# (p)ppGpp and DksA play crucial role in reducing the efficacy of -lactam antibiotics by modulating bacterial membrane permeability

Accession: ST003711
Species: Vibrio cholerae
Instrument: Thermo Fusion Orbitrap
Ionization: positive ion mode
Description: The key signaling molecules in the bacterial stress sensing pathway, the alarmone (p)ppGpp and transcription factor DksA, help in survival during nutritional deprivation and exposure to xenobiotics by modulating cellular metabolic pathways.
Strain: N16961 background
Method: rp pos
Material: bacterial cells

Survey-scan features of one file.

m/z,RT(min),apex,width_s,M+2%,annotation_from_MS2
162.076,9.26,4.7e5,294,-,C6H12NO4+
272.186,9.26,4.7e5,5,-,C14H26NO4+
250.178,9.26,2.4e5,7,-,
197.154,9.26,6.6e4,16,-,
219.136,9.26,5.4e4,9,-,
158.154,9.29,1.1e6,7,-,C9H20NO+
180.136,9.29,2.8e5,5,-,
247.130,9.29,2.1e5,9,-,
193.120,9.29,1.4e5,7,-,C12H17O2+
482.324,9.29,1.3e5,27,-,
171.138,9.29,1.1e5,9,-,
253.084,9.29,6.6e4,7,-,
179.143,9.29,6.2e4,9,-,
409.162,9.32,9.4e5,7,-,
404.207,9.32,9.1e5,5,-,C22H30NO6+
387.180,9.32,5.2e5,7,-,C22H27O6+
195.138,9.32,1.1e5,9,-,
261.146,9.32,5.7e4,9,-,
217.120,9.32,5.1e4,7,-,
321.131,9.35,7.7e4,5,-,
223.133,9.35,5.2e4,5,-,
616.177,9.38,6.0e5,5,-,
249.149,9.38,5.3e4,14,-,
274.274,9.40,2.8e7,7,-,
318.300,9.40,2.6e6,7,-,
235.169,9.40,1.3e5,7,-,
223.169,9.40,7.9e4,14,-,
376.260,9.43,4.0e7,7,2,C21H34N3O3+
398.242,9.43,1.6e7,9,2,
393.286,9.43,1.4e7,9,2,
773.494,9.43,7.1e6,5,11,
768.538,9.43,3.6e6,5,-,
752.515,9.43,7.0e5,5,-,
476.184,9.43,4.9e5,5,-,
537.328,9.43,4.7e5,7,-,
460.212,9.43,3.6e5,7,-,
444.234,9.43,2.7e5,5,-,
455.302,9.43,1.7e5,7,-,
414.215,9.43,1.7e5,7,-,
216.612,9.43,1.2e5,5,-,
207.607,9.43,9.3e4,5,-,
456.200,9.43,8.0e4,5,-,
466.229,9.43,7.9e4,7,-,
225.149,9.43,6.1e4,21,-,
509.334,9.43,5.9e4,7,-,
483.219,9.43,5.9e4,5,-,
230.248,9.46,2.2e6,5,-,
421.317,9.46,4.8e5,7,-,
449.349,9.46,4.5e5,7,-,
463.328,9.46,1.3e5,7,-,
225.196,9.46,7.8e4,9,-,
672.492,9.46,6.9e4,7,-,
465.307,9.46,6.4e4,7,-,
437.193,9.49,6.2e5,5,-,
415.212,9.49,4.9e5,5,-,
432.238,9.49,3.4e5,12,-,
241.141,9.52,9.5e5,7,2,C11H22NaO4+
311.185,9.52,4.8e5,5,-,
251.128,9.52,4.0e5,7,-,C14H19O4+
273.110,9.52,3.4e5,7,-,
219.159,9.52,3.2e5,7,-,C11H23O4+
583.255,9.52,2.2e5,5,-,
277.180,9.52,2.1e5,7,-,C17H25O3+
415.317,9.52,1.1e5,7,-,
452.277,9.52,7.3e4,9,-,
173.154,9.52,6.3e4,7,-,
333.167,9.55,3.0e5,7,-,
295.190,9.58,3.3e5,5,-,C17H27O4+
288.290,9.58,3.2e5,11,-,
217.122,9.58,8.4e4,11,-,
286.310,9.58,7.3e4,7,-,
175.112,9.58,7.2e4,7,-,
298.243,9.58,5.7e4,64,-,
379.282,9.58,5.4e4,11,-,
304.300,9.61,2.7e7,5,2,C21H38N [M]+
201.125,9.61,7.1e4,12,-,
170.096,9.61,6.9e4,7,-,
271.130,9.61,5.6e4,7,-,
201.127,9.64,5.0e4,7,-,
432.238,9.67,5.0e6,7,-,
437.194,9.67,4.5e6,7,4,
415.212,9.67,3.8e6,7,4,
149.096,9.67,5.8e5,7,-,
576.280,9.67,5.7e5,12,-,
249.185,9.67,3.6e5,7,-,C16H25O2+
494.254,9.67,2.7e5,5,-,C29H36NO6+
460.269,9.67,2.4e5,12,-,C26H38NO6+
453.167,9.67,1.7e5,5,-,
502.280,9.67,1.3e5,12,-,
488.301,9.67,8.5e4,7,-,
483.186,9.67,8.2e4,5,-,
548.285,9.67,7.7e4,7,-,
281.138,9.67,7.5e4,5,-,
135.080,9.67,5.0e4,9,-,
195.102,9.70,2.0e5,7,-,
181.159,9.70,1.5e5,7,-,
203.141,9.70,6.7e4,7,-,
299.162,9.70,5.2e4,9,-,
273.110,9.73,8.0e4,7,-,
452.277,9.73,7.4e4,18,-,
324.287,9.76,2.1e5,5,-,
239.162,9.76,2.1e5,25,-,
293.175,9.76,2.1e5,7,-,C17H25O4+
315.157,9.76,1.6e5,7,-,
233.154,9.76,1.5e5,9,-,C15H21O2+
412.321,9.76,1.2e5,7,-,
302.305,9.79,2.8e7,7,2,
346.332,9.79,2.2e6,7,-,
369.311,9.79,5.3e5,7,-,C21H41N2O3+
256.300,9.79,1.9e5,7,-,C17H38N [M]+
300.290,9.79,1.7e5,5,-,
255.157,9.79,9.6e4,104,-,
228.196,9.79,9.0e4,7,-,
251.126,9.79,6.6e4,9,-,
258.279,9.82,5.4e6,5,-,
392.254,9.82,3.7e5,5,-,C21H34N3O4+
179.143,9.82,3.6e5,9,-,C12H19O+
414.236,9.82,3.5e5,5,-,
738.504,9.82,3.4e5,41,-,C39H74NO8P [M+Na]+
409.281,9.82,1.4e5,5,-,
215.125,9.82,7.1e4,65,-,
286.274,9.82,6.0e4,7,-,
454.293,9.82,5.6e4,11,-,
369.750,9.82,5.2e4,37,-,
765.465,9.82,5.0e4,42,-,
343.296,9.84,1.1e6,7,-,Lauramidopropyl betaine; C19H38N2O3 [M+H]+
101.003,9.84,7.9e4,64,-,
673.487,9.84,7.0e4,9,-,
221.154,9.87,6.7e4,32,-,C12H22NaO2+
79.021,9.90,1.7e5,235,-,
181.159,9.90,1.6e5,9,-,
377.738,9.90,1.1e5,41,-,
332.331,9.93,1.3e7,5,3,C23H42N [M]+
716.522,9.93,3.4e6,46,10,PE 34:2; C39H74NO8P [M+H]+
316.321,9.93,6.6e5,7,-,C19H42NO2+
203.143,9.93,5.5e5,11,-,C14H19O+
199.169,9.93,5.0e5,9,-,C12H23O2+
221.151,9.93,3.7e5,5,-,C12H22NaO2+
261.146,9.93,1.7e5,7,-,C14H22NaO3+
225.125,9.93,1.6e5,11,-,
739.508,9.93,1.3e5,41,-,
385.725,9.93,5.5e4,39,-,
251.164,9.96,2.4e5,7,-,C15H23O3+
301.177,9.96,1.9e5,5,-,
215.141,9.96,1.8e5,14,-,
287.201,9.96,7.4e4,7,-,
379.282,9.96,5.6e4,12,-,
267.157,9.96,5.4e4,16,-,
512.504,9.99,2.8e6,26,6,C32H66NO3+
296.222,9.99,1.8e5,7,-,
299.162,9.99,6.8e4,5,-,
272.295,9.99,5.5e4,7,-,
277.180,10.02,4.5e5,9,-,C17H25O3+
354.337,10.02,1.2e5,7,-,
221.117,10.02,6.6e4,5,-,
695.486,10.02,6.4e4,41,-,
508.340,10.02,5.5e4,9,-,
442.257,10.02,5.5e4,9,-,
235.169,10.05,6.4e5,7,-,
193.159,10.05,5.8e5,12,-,C13H21O+
523.472,10.05,1.9e5,87,-,C33H64O5 [M+H-H2O]+
717.468,10.05,1.1e5,41,-,
454.293,10.05,6.3e4,9,-,
374.364,10.08,4.0e6,5,-,
249.185,10.08,1.6e5,9,-,
712.512,10.08,8.5e4,32,-,
330.336,10.11,3.9e7,7,2,C20H44NO2+
424.245,10.11,3.7e5,11,-,LPE 14:1; C19H38NO7P [M+H]+
352.319,10.11,2.2e5,7,-,
298.311,10.11,1.7e5,12,-,
337.235,10.11,9.2e4,11,-,
163.112,10.11,5.7e4,21,-,
291.195,10.11,5.4e4,16,-,
678.507,10.11,5.1e4,39,-,
286.311,10.14,3.7e6,5,-,
200.201,10.14,7.3e5,9,-,
743.483,10.14,4.3e5,48,11,C38H73O10P [M+Na]+
721.501,10.14,3.8e5,41,9,C38H73O10P [M+H]+
712.489,10.14,3.4e5,42,-,
747.517,10.14,3.4e5,44,-,C40H76O10P+
769.499,10.14,3.4e5,44,14,C40H75O10P [M+Na]+
284.331,10.14,1.4e5,7,-,
269.211,10.14,7.5e4,9,-,
237.185,10.14,5.2e4,11,-,
372.347,10.17,8.7e5,7,-,
550.446,10.17,5.6e5,5,-,C33H60NO5+
298.274,10.17,1.9e5,5,-,
394.329,10.17,1.7e5,7,-,
468.272,10.17,8.9e4,9,-,
270.315,10.17,6.9e4,7,-,
575.503,10.20,4.8e5,44,6,
304.300,10.20,4.5e5,11,-,
400.379,10.20,3.1e5,9,-,C24H50NO3+
267.172,10.20,2.4e5,7,-,
242.284,10.20,2.0e5,5,-,
311.126,10.20,1.4e5,7,-,
719.486,10.20,1.3e5,37,-,
289.154,10.20,1.1e5,7,-,
736.512,10.20,1.1e5,28,-,
191.143,10.20,6.8e4,9,-,
356.352,10.23,4.8e6,9,2,
279.159,10.23,1.9e6,7,-,
301.141,10.23,1.8e6,7,-,
549.488,10.23,7.1e5,49,8,C35H66O5 [M+H-H2O]+
744.554,10.23,4.6e5,41,12,
738.528,10.23,3.0e5,41,11,PG 32:1; C38H73O10P [M+NH4]+
149.023,10.23,2.7e5,9,-,
764.543,10.23,2.7e5,35,13,PG 34:2; C40H75O10P [M+NH4]+
547.472,10.23,2.1e5,41,-,C35H64O5 [M+H-H2O]+
741.468,10.23,1.4e5,41,-,
388.342,10.23,1.3e5,7,-,
74.097,10.23,1.3e5,200,-,
680.486,10.23,1.0e5,19,-,
163.039,10.23,6.1e4,7,-,
324.217,10.23,5.9e4,5,-,
662.475,10.23,5.1e4,44,-,
344.316,10.26,3.1e6,7,-,
312.326,10.26,3.3e5,9,-,C20H42NO+
367.282,10.26,2.9e5,7,-,
205.086,10.26,2.0e5,9,-,
360.362,10.26,1.1e5,5,-,
345.300,10.26,7.9e4,7,-,
362.326,10.26,7.6e4,7,-,
371.327,10.29,6.3e5,5,-,Myristamidopropyl betaine; C21H43N2O3 [M]+
272.222,10.29,1.6e5,5,-,
534.452,10.29,1.3e5,5,-,
271.227,10.29,9.1e4,11,-,
293.208,10.29,8.2e4,11,-,
321.150,10.29,7.8e4,11,-,
343.131,10.29,6.0e4,9,-,
372.717,10.29,5.7e4,42,-,
270.279,10.32,1.3e5,9,-,
228.196,10.32,6.0e4,9,-,
271.169,10.35,2.1e5,5,-,
364.731,10.35,1.6e5,39,-,
356.742,10.35,7.1e4,35,-,
426.262,10.38,3.2e6,5,3,
448.244,10.38,1.6e5,5,-,
285.243,10.38,1.5e5,9,-,
690.507,10.41,5.9e6,35,-,
358.368,10.43,1.9e7,7,3,C22H48NO2+
402.394,10.43,2.0e6,7,-,
676.492,10.43,1.2e5,25,-,
221.190,10.43,8.8e4,7,-,
686.473,10.46,4.8e5,32,-,C35H70NO8P [M+Na]+
472.363,10.46,2.9e5,5,-,C26H50NO6+
651.567,10.46,2.2e5,19,11,C39H75N2O5+
293.175,10.46,1.4e5,7,-,
315.157,10.46,1.3e5,7,-,
428.410,10.46,5.2e4,7,-,
314.342,10.49,8.3e5,7,-,
205.159,10.49,6.2e5,9,-,C14H21O+
328.321,10.49,1.4e5,7,-,
123.080,10.49,1.3e5,9,-,
452.277,10.52,9.5e6,9,3,LPE 16:1; C21H42NO7P [M+H]+
384.347,10.52,2.0e6,11,3,C23H46NO3+
338.342,10.52,6.3e5,11,3,C22H44NO+
406.329,10.52,5.3e5,11,3,
474.259,10.52,3.6e5,7,-,C21H42NO7P [M+Na]+
298.347,10.52,1.4e5,7,-,C20H44N+
245.616,10.52,7.1e4,5,-,
545.416,10.52,5.3e4,11,-,
311.258,10.55,2.8e5,9,-,C19H35O3+
270.316,10.55,2.2e5,7,-,C18H40N+
466.535,10.55,6.9e4,19,-,
486.379,10.58,2.7e5,5,-,C27H52NO6+
483.272,10.58,1.8e5,7,-,C22H43O9P [M+H]+
416.374,10.58,1.1e5,7,-,C24H50NO4+
465.261,10.58,1.1e5,7,-,
505.254,10.58,1.0e5,7,-,
335.165,10.58,8.9e4,11,-,
357.147,10.58,5.6e4,9,-,
372.347,10.61,2.0e6,7,-,
309.204,10.61,2.3e5,7,-,
543.400,10.61,1.3e5,5,-,
287.222,10.61,6.4e4,9,-,
304.248,10.61,5.4e4,7,-,
355.215,10.61,5.0e4,7,-,
284.295,10.64,2.8e5,7,-,
710.473,10.64,1.7e5,27,-,
664.492,10.67,1.5e7,28,9,PE 30:0; C35H70NO8P [M+H]+
688.491,10.67,5.6e6,21,-,
687.477,10.67,2.0e5,32,-,
293.209,10.67,1.0e5,7,-,
683.465,10.67,5.0e4,27,-,
259.206,10.70,1.3e5,7,-,
363.723,10.70,1.0e5,25,-,
359.747,10.70,8.0e4,32,-,
272.258,10.70,6.9e4,5,-,
381.298,10.73,1.3e6,7,-,
341.305,10.73,8.3e5,7,-,C21H41O3+
359.316,10.73,3.1e5,9,-,MG 18:0; C21H42O4 [M+H]+
351.723,10.73,3.0e5,32,-,
455.334,10.73,1.9e5,7,-,
415.342,10.73,8.0e4,9,-,
450.379,10.73,7.6e4,9,-,
443.268,10.73,7.2e4,9,-,
359.709,10.73,5.5e4,30,-,
399.358,10.76,4.7e5,5,-,
702.507,10.76,8.9e4,34,-,
228.232,10.76,7.2e4,7,-,
440.277,10.76,5.0e4,9,-,
693.526,10.79,7.6e5,37,4,
364.261,10.79,3.4e5,7,-,
299.258,10.79,1.3e5,11,-,
321.240,10.79,9.0e4,9,-,
371.258,10.79,8.0e4,7,-,
313.274,10.79,6.5e4,14,-,
366.373,10.79,6.2e4,11,-,
256.264,10.82,4.0e5,19,-,
303.232,10.82,6.6e4,9,-,
456.441,10.85,8.8e5,9,4,C28H58NO3+
283.263,10.85,1.4e5,11,-,
714.506,10.85,8.0e4,51,-,
323.256,10.85,5.5e4,11,-,
365.739,10.85,5.4e4,19,-,
730.538,10.88,7.7e5,20,11,PE 35:2; C40H76NO8P [M+H]+
463.303,10.88,7.6e4,9,-,
458.348,10.88,5.9e4,9,-,
419.277,10.88,5.8e4,9,-,
717.526,10.91,8.1e5,23,4,
454.293,10.91,6.8e5,7,-,LPE 16:0; C21H44NO7P [M+H]+
743.483,10.91,3.1e5,18,10,C38H73O10P [M+Na]+
738.528,10.91,2.7e5,14,10,PG 32:1; C38H73O10P [M+NH4]+
721.501,10.91,2.6e5,18,19,C38H73O10P [M+H]+
590.426,10.91,1.1e5,7,-,
349.181,10.91,9.7e4,11,-,
546.400,10.91,9.5e4,7,-,
634.452,10.91,9.3e4,7,-,
551.355,10.91,7.5e4,7,-,
502.374,10.91,7.4e4,7,-,
577.520,10.91,7.3e4,21,-,
507.329,10.91,7.2e4,9,-,
678.480,10.91,6.2e4,7,-,
595.382,10.91,6.1e4,7,-,
639.408,10.91,5.7e4,7,-,
325.235,10.94,8.3e5,7,-,
549.488,10.94,7.7e5,25,-,C35H65O4+
532.439,10.94,3.1e5,21,6,
515.413,10.94,2.0e5,21,7,
303.253,10.94,1.6e5,7,-,
261.221,10.94,8.1e4,12,-,
285.242,10.94,7.4e4,7,-,
738.505,10.94,7.2e4,18,-,
310.310,10.97,1.7e5,9,-,
428.337,11.00,9.6e4,7,-,
512.416,11.03,1.9e5,7,-,C26H58NO8+
468.389,11.03,1.7e5,12,-,
556.442,11.03,1.6e5,9,-,
473.345,11.03,1.4e5,7,-,
429.319,11.03,1.3e5,11,-,
517.371,11.03,1.3e5,7,-,
496.340,11.03,1.2e5,9,-,
600.468,11.03,1.2e5,9,-,
561.397,11.03,1.1e5,7,-,
644.494,11.03,8.8e4,7,-,
424.363,11.03,8.8e4,7,-,
605.423,11.03,8.5e4,9,-,
336.326,11.03,7.1e4,7,-,
451.363,11.03,6.7e4,7,-,
495.389,11.03,6.3e4,9,-,
539.415,11.03,5.8e4,9,-,
649.449,11.03,5.7e4,9,-,
381.298,11.05,1.9e7,7,3,
454.293,11.05,1.1e7,7,3,LPE 16:0; C21H44NO7P [M+H]+
359.316,11.05,4.9e6,7,2,MG 18:0; C21H42O4 [M+H]+
376.342,11.05,4.1e6,7,2,MG 18:0; C21H42O4 [M+NH4]+
739.605,11.05,3.4e6,7,11,
341.305,11.05,1.5e6,7,-,C21H41O3+
480.308,11.05,6.3e5,7,-,LPE 18:1; C23H46NO7P [M+H]+
537.395,11.05,5.1e5,16,5,
443.268,11.05,4.3e5,9,-,
397.271,11.05,3.4e5,7,5,
704.523,11.05,2.1e5,46,9,PE 33:1; C38H74NO8P [M+H]+
476.275,11.05,2.0e5,11,-,
427.290,11.05,1.9e5,9,-,
459.240,11.05,1.6e5,9,30,
557.444,11.05,1.5e5,7,-,
436.282,11.05,1.2e5,5,-,
723.039,11.05,1.0e5,7,-,
404.373,11.05,7.2e4,7,-,
267.268,11.05,5.7e4,9,-,
435.306,11.05,5.4e4,7,-,
219.174,11.05,5.2e4,9,-,
338.342,11.08,4.5e6,9,3,
718.632,11.08,1.7e5,7,-,
543.885,11.08,1.5e5,9,-,
535.896,11.08,5.7e4,9,-,
284.295,11.11,4.2e5,21,-,C18H38NO+
636.460,11.11,3.7e5,14,8,PE 28:0; C33H66NO8P [M+H]+
680.487,11.11,5.4e4,7,-,
341.266,11.14,5.7e4,9,-,
494.566,11.17,4.6e5,18,6,
372.717,11.17,1.0e5,21,-,
385.293,11.17,7.6e4,7,-,
717.468,11.17,6.2e4,20,-,
363.311,11.17,5.3e4,7,-,
380.337,11.17,5.1e4,5,-,
690.507,11.20,3.1e7,25,10,
480.309,11.20,4.3e6,7,3,LPE 18:1; C23H46NO7P [M+H]+
